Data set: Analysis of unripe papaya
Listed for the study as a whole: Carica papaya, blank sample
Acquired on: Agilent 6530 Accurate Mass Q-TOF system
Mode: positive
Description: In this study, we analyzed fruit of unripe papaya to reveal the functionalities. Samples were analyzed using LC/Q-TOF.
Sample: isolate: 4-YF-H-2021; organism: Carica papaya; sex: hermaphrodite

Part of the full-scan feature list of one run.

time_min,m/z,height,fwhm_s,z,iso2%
37.26,657.513,1.3e3,5,-,-
37.26,427.306,1.2e3,2,-,-
37.28,338.338,1.7e3,14,-,-
37.28,227.180,1.4e3,8,-,-
37.29,370.308,1.6e3,5,-,-
37.29,760.213,1.7e3,29,-,-
37.31,834.232,2.8e3,65,-,-
37.31,399.232,1.5e3,17,-,-
37.31,163.130,3.2e3,28,-,-
37.35,656.510,2.2e3,8,-,-
37.36,384.343,2.0e3,16,-,-
37.39,115.084,2.1e3,77,-,-
37.40,450.352,1.3e3,6,-,-
37.40,193.145,1.4e3,10,-,-
37.41,452.352,1.4e3,1,-,-
37.41,484.378,1.2e3,2,-,-
37.41,427.306,1.2e3,2,-,-
37.42,518.401,1.5e3,11,-,-
37.43,230.245,1.3e3,14,-,-
37.43,158.151,1.2e3,2,-,-
37.44,312.359,1.3e3,21,-,-
37.44,833.234,2.8e3,80,-,-
37.44,656.521,1.8e3,2,-,-
37.45,835.231,1.4e3,44,-,-
37.45,740.628,1.3e3,10,-,-
37.47,656.516,1.8e3,3,1,55
37.48,823.505,3.1e3,19,-,-
37.48,340.381,3.0e3,9,-,-
37.48,338.336,1.6e3,8,-,-
37.48,421.320,1.3e3,8,-,-
37.48,616.458,1.2e3,4,-,-
37.49,659.404,1.4e3,8,-,-
37.49,399.232,1.2e3,5,-,-
37.50,279.157,2.6e3,18,-,-
37.50,460.359,1.5e3,7,-,-
37.50,516.421,1.3e3,10,1,-
37.50,477.364,1.2e3,6,-,-
37.51,851.245,1.7e3,18,-,-
37.51,403.231,1.2e3,10,-,-
37.53,59.059,2.5e3,13,-,-
37.53,279.157,3.0e3,36,-,-
37.53,852.241,1.8e3,8,-,-
37.53,572.437,1.2e3,9,-,-
37.53,283.261,1.7e3,6,-,-
37.54,850.242,2.1e3,11,-,-
37.55,663.451,1.4e3,8,-,-
37.56,369.429,3.1e3,2,-,-
37.57,392.285,2.7e3,44,-,-
37.57,340.281,1.4e3,6,-,-
37.57,850.254,1.9e3,2,-,-
37.58,687.203,3.1e3,2,1,-
37.58,172.096,2.5e3,29,-,-
37.58,291.199,1.6e3,2,-,-
37.58,659.414,1.5e3,1,-,-
37.58,835.233,1.4e3,7,-,-
37.58,452.353,1.2e3,2,-,-
37.58,852.244,1.6e3,8,-,-
37.60,489.394,1.7e3,16,-,-
37.60,659.404,1.6e3,19,-,-
37.60,663.449,1.3e3,5,1,-
37.60,824.507,1.3e3,9,-,-
37.60,230.247,1.3e3,5,-,-
37.60,433.327,2.5e3,13,-,-
37.60,850.242,2.1e3,6,-,-
37.60,291.193,1.6e3,6,-,-
37.62,452.343,1.4e3,2,-,-
37.62,130.049,1.7e3,12,-,-
37.62,656.537,1.2e3,12,-,-
37.63,432.190,1.6e3,3,-,-
37.63,193.144,1.3e3,3,-,-
37.64,101.071,1.3e3,2,-,-
37.65,179.069,1.3e3,1,-,-
37.65,158.080,1.3e3,13,-,-
37.66,114.090,1.5e3,6,-,-
37.66,432.187,1.2e3,2,-,-
37.67,399.234,1.2e3,21,-,-
37.67,130.049,2.0e3,10,-,-
37.67,440.354,1.3e3,9,-,-
37.68,740.631,1.3e3,23,-,-
37.69,369.424,3.6e3,91,-,-
37.69,244.188,3.3e3,26,-,-
37.69,359.310,1.5e3,7,-,-
37.69,684.565,1.2e3,3,-,-
37.71,433.327,2.9e3,12,-,-
37.77,363.246,1.4e3,3,1,-
37.78,688.194,2.5e3,30,-,-
37.78,115.085,2.4e3,16,-,-
37.80,572.431,1.6e3,13,-,-
37.82,760.212,1.3e3,18,-,-
37.82,193.142,1.4e3,9,-,-
37.87,449.331,1.5e3,8,-,-
37.87,163.130,3.0e3,32,-,-
37.87,835.232,1.9e3,30,-,-
37.87,452.317,1.3e3,6,-,-
37.89,427.308,1.2e3,2,-,-
37.89,572.424,1.3e3,3,-,-
37.90,778.224,2.1e3,12,1,-
37.92,776.226,3.4e3,12,1,-
37.92,312.358,1.2e3,13,-,-
37.93,540.529,4.0e3,11,1,-
